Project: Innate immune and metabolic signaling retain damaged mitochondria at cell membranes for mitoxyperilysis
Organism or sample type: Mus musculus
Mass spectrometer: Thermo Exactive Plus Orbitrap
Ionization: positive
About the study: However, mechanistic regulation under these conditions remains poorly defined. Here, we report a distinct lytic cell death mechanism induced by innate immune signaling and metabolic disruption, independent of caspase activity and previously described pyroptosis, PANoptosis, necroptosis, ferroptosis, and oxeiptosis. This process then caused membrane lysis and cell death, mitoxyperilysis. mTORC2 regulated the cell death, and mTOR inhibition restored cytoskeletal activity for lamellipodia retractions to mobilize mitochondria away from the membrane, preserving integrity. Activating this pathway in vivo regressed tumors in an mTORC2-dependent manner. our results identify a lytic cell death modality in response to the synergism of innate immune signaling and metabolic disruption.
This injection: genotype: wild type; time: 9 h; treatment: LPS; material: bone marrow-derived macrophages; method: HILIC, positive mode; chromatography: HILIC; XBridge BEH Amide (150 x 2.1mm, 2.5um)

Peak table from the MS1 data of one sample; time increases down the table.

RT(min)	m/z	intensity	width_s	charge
18.64	272.0050	6.0e5	90	-
18.64	682.0188	5.8e5	63	-
18.64	91.6217	5.2e5	20	-
18.64	554.9715	4.7e5	23	-
18.64	105.0206	4.3e5	36	-
18.64	364.0460	3.8e5	48	-
18.64	800.9792	3.2e5	23	2
18.64	329.9387	2.6e5	25	-
18.67	346.0400	9.5e5	7	-
18.67	636.9742	6.8e5	41	-
18.67	84.1235	2.8e5	16	-
18.67	193.1698	2.3e5	16	-
18.71	666.9852	8.4e5	47	-
18.71	454.1505	7.4e5	13	-
18.71	246.1806	7.1e5	14	-
18.71	656.9471	7.0e5	54	-
18.71	290.1440	6.8e5	11	-
18.71	368.0220	5.2e5	7	-
18.71	759.9772	4.5e5	43	-
18.71	608.9904	4.1e5	36	-
18.71	618.1557	4.0e5	11	-
18.71	731.9938	3.5e5	11	-
18.71	700.1576	3.3e5	14	-
18.71	528.0527	2.5e5	20	-
18.75	543.9818	9.4e5	45	1
18.75	372.1473	8.2e5	11	1
18.75	269.1158	6.4e5	9	-
18.75	513.1268	4.4e5	59	-
18.75	536.1541	4.3e5	9	-
18.75	268.1626	3.9e5	11	-
18.75	105.0211	3.4e5	18	-
18.75	187.0635	2.6e5	9	-
18.79	584.9824	1.3e6	50	-
18.79	268.8808	7.9e5	48	-
18.79	677.9747	5.8e5	56	-
18.79	329.0321	3.7e5	9	-
18.79	626.4847	3.5e5	54	-
18.79	474.4652	3.4e5	23	-
18.79	186.9273	3.3e5	61	-
18.79	501.9950	3.3e5	38	-
18.79	285.0686	3.1e5	9	-
18.82	436.0111	5.9e5	61	-
18.82	600.0178	5.8e5	74	-
18.82	637.4757	4.2e5	38	-
18.82	84.1235	2.8e5	14	-
18.82	610.0538	2.6e5	25	-
18.82	656.0722	2.5e5	11	-
18.86	353.0045	2.3e6	189	1
18.86	784.9747	4.3e5	52	-
18.86	649.9916	3.4e5	16	-
18.86	697.0728	2.6e5	7	-
18.86	419.9915	2.4e5	16	-
18.90	293.0347	7.0e5	11	-
18.90	585.4835	6.4e5	32	-
18.90	336.9984	5.8e5	9	-
18.90	654.9930	4.9e5	16	-
18.90	419.0017	3.9e5	9	-
18.90	271.0534	3.4e5	9	-
18.90	658.9741	2.8e5	7	-
18.90	779.0750	2.5e5	11	-
18.90	528.9868	2.5e5	45	-
18.90	76.4788	2.3e5	85	-
18.90	581.9855	2.1e5	36	-
18.94	551.1309	2.2e6	14	1
18.94	633.1325	2.1e6	14	1
18.94	387.1241	1.9e6	14	1
18.94	305.0000	1.7e6	14	-
18.94	688.9666	1.5e6	32	-
18.94	770.9691	1.5e6	14	-
18.94	365.1422	1.4e6	14	-
18.94	283.0183	1.2e6	11	-
18.94	343.1602	1.1e6	14	1
18.94	269.1132	8.3e5	32	-
18.94	326.9818	8.1e5	16	-
18.94	408.9849	7.5e5	11	-
18.94	852.9717	7.2e5	27	-
18.94	525.9658	6.8e5	25	-
18.94	797.1375	6.3e5	14	1
18.94	572.9906	4.9e5	20	-
18.94	105.0204	4.7e5	32	-
18.94	490.9883	4.6e5	16	-
18.94	187.0622	3.7e5	34	-
18.94	879.1396	3.4e5	9	-
18.94	529.0227	2.8e5	32	-
18.94	266.9611	2.7e5	11	-
18.94	736.9962	2.7e5	14	-
18.94	268.9515	2.6e5	61	-
18.94	90.6390	2.2e5	20	-
18.94	113.9636	2.2e5	34	-
18.97	606.9651	2.0e6	11	1
18.97	715.1350	1.5e6	14	1
18.97	443.9626	3.0e5	16	-
18.97	206.9402	2.9e5	18	-
18.97	795.0088	2.5e5	23	-
19.01	544.4830	2.8e5	36	-
19.01	269.0449	2.7e5	36	-
19.01	448.9780	2.1e5	16	-
19.05	104.1069	7.3e5	23	-
19.05	620.9699	5.3e5	57	-
19.05	268.8840	4.8e5	25	-
19.05	646.9857	3.9e5	9	-
19.05	668.9684	2.8e5	9	-
19.05	690.9487	2.2e5	9	-
19.09	517.0984	5.5e5	11	-
19.09	567.9884	3.9e5	54	-
19.09	236.0031	3.6e5	39	-
19.09	282.0550	3.5e5	14	-
19.09	271.9723	2.9e5	68	-
19.09	576.1116	2.6e5	32	-
19.09	457.0772	2.4e5	11	-
19.09	298.1479	2.3e5	16	-
19.13	331.1103	1.6e6	18	1
19.13	353.0921	9.4e5	16	-
19.13	309.1284	6.1e5	16	-
19.13	402.1326	5.8e5	11	-
19.13	435.0953	5.7e5	14	-
19.13	276.1660	5.2e5	16	-
19.13	164.9953	3.6e5	65	-
19.13	214.0213	3.6e5	39	-
19.13	299.0082	3.5e5	37	-
19.13	320.1296	3.4e5	9	-
19.13	330.1026	3.1e5	23	-
19.13	705.9884	3.0e5	11	-
19.13	484.1361	2.8e5	11	-
19.13	681.1029	2.6e5	14	-
19.13	378.0113	2.4e5	21	-
19.16	456.9650	6.8e5	55	-
19.16	412.1057	4.2e5	52	-
19.16	385.9929	3.3e5	25	-
19.16	866.9775	2.5e5	30	-
19.16	308.1208	2.4e5	23	-
19.16	599.1010	2.4e5	11	-
19.20	524.9624	2.8e6	18	-
19.20	98.5119	5.3e5	18	-
19.20	359.9591	4.8e5	60	-
19.20	358.9607	4.8e5	14	-
19.20	135.0027	2.8e5	72	-
19.20	444.9594	2.2e5	14	-
19.24	106.9964	1.1e6	203	-
19.24	750.4100	5.5e5	11	3
19.24	743.4175	5.0e5	14	3
19.24	245.9568	2.4e5	30	-
19.24	318.0057	2.2e5	21	-
19.28	227.1135	4.7e5	9	-
19.28	204.0864	4.0e5	21	-
19.28	271.0769	4.0e5	9	-
19.28	249.0950	3.9e5	9	-
19.28	353.0801	3.4e5	7	-
19.28	435.0829	2.9e5	9	-
19.28	566.4962	2.6e5	21	-
19.28	306.8700	2.2e5	37	-
19.32	650.1860	7.6e5	11	-
19.32	221.9874	6.9e5	34	-
19.32	538.9685	6.3e5	55	-
19.32	546.2024	5.7e5	18	-
19.32	104.9641	4.2e5	11	-
19.32	344.9835	2.4e5	27	-
19.32	138.0548	2.3e5	7	-
19.35	699.9879	5.3e5	21	-
19.35	702.9721	5.0e5	71	-
19.35	284.8882	4.4e5	51	-
19.35	192.0393	2.2e5	46	-
19.39	617.9854	7.1e5	23	-
19.39	291.1289	7.0e5	7	-
19.39	313.1109	6.8e5	7	-
19.39	781.9905	4.3e5	21	-
19.39	303.9899	4.2e5	32	-
19.39	270.1416	4.0e5	16	-
19.39	620.1343	3.9e5	11	-
19.39	292.1232	3.6e5	14	-
19.39	415.1280	2.9e5	9	-
19.39	467.9962	2.9e5	18	-
19.39	863.9927	2.8e5	14	-
19.39	374.9200	2.8e5	30	-
19.39	352.9381	2.7e5	37	-
19.39	311.1430	2.3e5	9	-
19.43	289.9745	2.2e6	25	1
19.43	374.9617	7.3e5	52	-
19.43	248.1598	6.6e5	14	-
19.43	289.1612	5.7e5	11	-
19.43	374.1264	4.8e5	14	-
19.43	456.1295	4.0e5	9	-
19.43	178.9925	2.7e5	68	-
19.43	330.9562	2.6e5	16	-
19.43	165.1395	2.5e5	23	-
19.47	371.9772	1.7e6	23	1
19.47	226.9875	1.1e6	65	-
19.47	453.9805	1.0e6	23	-
19.47	535.9839	9.1e5	23	1
19.47	200.0057	4.2e5	41	-
19.47	654.2448	3.8e5	16	-
19.47	284.9714	3.7e5	81	-
19.47	305.9482	3.1e5	18	-
19.47	178.0238	3.1e5	30	-
19.47	528.1915	2.5e5	7	-
19.47	156.0419	2.3e5	32	-
19.47	648.4984	2.2e5	11	-
19.47	104.9807	2.2e5	16	-
19.51	292.9588	1.8e6	41	-
19.51	124.9374	1.1e6	56	-
19.51	258.9796	2.6e5	62	-
19.51	487.9947	2.3e5	18	-
19.51	327.9301	2.2e5	18	-
19.54	128.9534	2.8e6	79	-
19.54	164.0081	1.8e6	54	-
19.54	120.9660	7.8e5	58	-
19.54	251.0318	5.2e5	78	-
19.54	277.9562	4.2e5	72	-
19.54	62.9818	2.4e5	70	-
19.54	262.9807	2.2e5	87	-
19.58	350.9377	2.8e5	58	-
19.58	360.8723	2.6e5	37	-
19.58	556.1363	2.5e5	7	-
19.58	372.9194	2.4e5	46	-
19.62	284.1322	1.0e6	14	-
19.62	200.0404	6.9e5	106	-
19.62	290.0839	4.8e5	12	-
19.62	537.0348	3.8e5	9	-
19.62	619.0363	3.8e5	14	-
19.62	261.1553	3.0e5	12	-
19.62	660.0380	2.6e5	9	-
19.62	268.1022	2.2e5	16	-
19.66	262.1505	2.4e6	12	1
19.66	805.0694	1.3e6	12	1
19.66	669.0774	1.3e6	12	1
19.66	691.0583	1.2e6	12	1
19.66	414.0298	1.2e6	9	-
19.66	308.0804	1.0e6	9	-
19.66	887.0721	6.6e5	9	-
19.66	713.0402	6.2e5	14	-
19.66	578.0356	6.0e5	12	-
19.66	306.1140	5.6e5	12	-
19.66	388.1170	4.8e5	12	-
19.66	229.0498	4.5e5	12	-
19.66	735.0226	3.6e5	14	-
19.66	715.0356	3.0e5	9	-
19.66	216.0840	2.2e5	23	-
19.74	276.1659	1.3e6	12	1
19.74	402.1325	5.0e5	12	-
19.74	298.1478	3.6e5	14	-
19.74	236.9977	3.3e5	53	-
19.74	320.1296	2.9e5	12	-
19.74	262.9061	2.7e5	68	-
19.74	328.9559	2.7e5	63	-
19.78	760.9302	3.5e5	16	-
19.78	514.9655	2.5e5	9	-
19.78	384.9662	2.4e5	47	-
19.78	406.9482	2.3e5	30	-
19.78	871.2848	2.3e5	14	-
19.86	771.2611	3.0e6	12	1
19.86	256.1262	1.6e6	14	1
19.86	246.1556	9.5e5	12	-
19.86	278.1080	9.0e5	12	-
19.86	749.2788	7.6e5	16	1
19.86	303.1767	4.7e5	12	-
19.86	442.1140	3.9e5	12	-
19.86	456.2445	3.5e5	12	-
19.86	524.1175	3.0e5	12	-
19.86	793.2436	2.6e5	9	-
19.86	606.1200	2.4e5	12	-
19.86	290.1192	2.4e5	12	-
19.86	610.1935	2.2e5	16	-
19.90	471.0583	1.7e6	9	1
19.90	493.0404	1.0e6	9	-
19.90	360.1109	7.8e5	12	-
19.90	483.0143	6.7e5	14	-
19.90	504.9965	4.5e5	12	-
19.90	309.0450	4.2e5	35	-
19.90	485.0097	3.5e5	12	-
19.90	526.9783	3.0e5	12	-
19.90	331.0269	2.6e5	26	-
19.90	330.0721	2.3e5	108	-
19.93	304.1607	1.4e6	12	-
19.93	287.0631	4.5e5	76	-
19.93	293.9988	3.6e5	42	-
19.93	326.1426	3.5e5	9	-
19.93	164.1390	2.6e5	99	-
19.97	474.0457	2.3e6	21	1
19.97	638.0507	7.6e5	21	1
19.97	720.0533	3.3e5	16	-
19.97	256.8878	2.6e5	40	-
20.01	392.0424	2.9e6	24	1
20.01	168.9636	2.1e6	26	-
20.01	556.0482	1.2e6	24	1
20.01	288.0575	4.8e5	26	-
20.05	146.9817	1.0e6	16	-
20.05	504.1794	9.7e5	14	-
20.05	482.1973	9.4e5	14	-
20.05	326.0132	4.5e5	31	-
20.05	526.1614	3.5e5	14	-
20.05	347.9950	2.5e5	28	-
20.09	297.1525	1.8e6	9	1
20.09	401.1373	1.5e6	12	-
20.09	319.1343	1.2e6	12	1
20.09	276.1547	6.8e5	16	-
20.09	483.1406	6.1e5	12	-
20.09	298.1365	4.1e5	14	-
20.09	647.1458	3.4e5	12	-
20.09	565.1432	3.1e5	12	-
20.09	362.9562	2.8e5	40	-
20.09	258.1442	2.8e5	9	-
20.13	717.7026	6.0e5	9	3
20.21	248.1599	1.1e6	14	1
20.21	280.9535	4.0e5	42	-
20.21	270.1416	3.9e5	14	-
20.21	374.1264	2.8e5	9	-
20.21	292.1235	2.7e5	9	-
20.25	196.9506	1.6e6	45	1
20.25	140.0681	1.4e6	124	1
20.25	306.1140	4.5e5	9	-
20.25	362.9843	2.3e5	38	-
20.25	153.0634	2.2e5	57	-
20.29	770.2769	2.2e6	10	1
20.29	748.2949	6.5e5	10	-
20.29	460.2507	3.7e5	17	1
20.29	262.1132	2.5e5	10	-
20.29	482.2326	2.3e5	12	-
20.33	284.1322	6.9e5	12	-
20.33	319.9947	2.3e5	36	-
20.33	254.1217	2.1e5	9	-
20.41	232.1399	1.2e6	19	1
20.41	146.9817	1.1e6	24	-
20.41	142.0263	9.9e5	118	-
20.41	178.0586	8.1e5	63	-
20.41	153.9788	7.6e5	81	-
20.41	240.1314	5.0e5	14	-
20.41	111.9843	4.4e5	86	-
20.41	303.1766	4.4e5	19	-
20.41	205.1181	4.0e5	17	-
20.41	389.1202	3.3e5	12	-
20.41	195.0052	3.1e5	86	-
20.41	222.0289	2.3e5	19	-
20.41	341.0023	2.2e5	62	-
20.45	218.1496	3.0e6	14	-
20.45	532.1867	1.3e6	9	-
20.45	298.1365	1.0e6	14	1
20.45	572.6757	8.6e5	17	3
20.45	215.0110	5.0e5	79	-
20.45	196.0037	3.7e5	226	-
20.45	223.0743	3.7e5	33	-
20.45	554.1678	3.2e5	9	-
20.45	193.9298	3.0e5	74	-
20.45	262.1754	2.1e5	12	-
20.49	858.5082	4.0e5	14	2
20.49	260.1710	3.5e5	19	-
20.53	708.2531	2.4e6	14	1
20.53	140.0018	2.1e6	14	1
20.53	98.9752	1.0e6	12	-
20.53	157.9746	9.8e5	29	-
20.53	204.0864	7.4e5	17	-
20.53	138.0549	6.9e5	36	-
20.53	222.0968	4.6e5	14	-
20.53	546.2024	4.5e5	12	-
20.53	147.0763	3.5e5	92	-
20.53	180.9784	3.1e5	17	-
20.53	384.1489	2.6e5	14	-
20.53	183.1491	2.5e5	217	-
20.57	289.1611	2.1e6	12	1
20.57	158.0124	8.7e5	12	-
20.57	181.0283	5.4e5	14	-
20.57	241.0306	4.4e5	62	-
20.57	274.0914	4.1e5	38	1
20.57	247.1526	4.0e5	17	-
20.57	185.0703	3.7e5	38	-
20.57	156.9747	2.5e5	91	-
20.61	658.3392	2.1e6	12	3
20.61	367.1381	1.3e6	29	1
20.61	298.0128	4.7e5	36	-
20.61	262.0500	4.5e5	38	-
20.61	287.9793	4.0e5	110	-
20.61	690.2425	3.0e5	17	-
20.61	98.9840	2.3e5	55	-
20.65	428.0356	2.6e5	60	-
20.73	272.1710	1.6e6	33	1
20.73	186.0774	7.8e5	31	-
20.73	167.1541	4.9e5	151	1
20.73	424.1915	4.1e5	14	-
20.73	124.9997	4.1e5	36	-
20.73	120.1018	3.9e5	62	-
20.73	165.1385	3.4e5	125	-
20.73	438.2072	3.3e5	10	-
20.73	168.1381	2.5e5	106	-
20.76	375.2227	2.2e6	10	-
20.76	657.2332	1.3e6	33	1
20.76	290.1451	8.4e5	19	1
20.76	272.0169	5.8e5	137	-
20.76	130.0498	4.9e5	92	-
20.76	148.0603	4.6e5	99	-
20.76	193.1698	4.3e5	108	-
20.76	124.0868	4.0e5	14	-
20.76	348.0693	4.0e5	79	-
20.76	188.1153	3.5e5	10	-
20.76	124.1120	3.3e5	106	-
20.81	345.0770	9.3e5	68	1
20.81	139.1229	5.3e5	194	-
20.81	170.1286	3.6e5	159	-
20.81	84.0807	3.6e5	22	-
20.81	132.0767	3.2e5	79	-
20.81	115.1229	2.2e5	19	-
20.84	484.2758	1.1e6	10	1
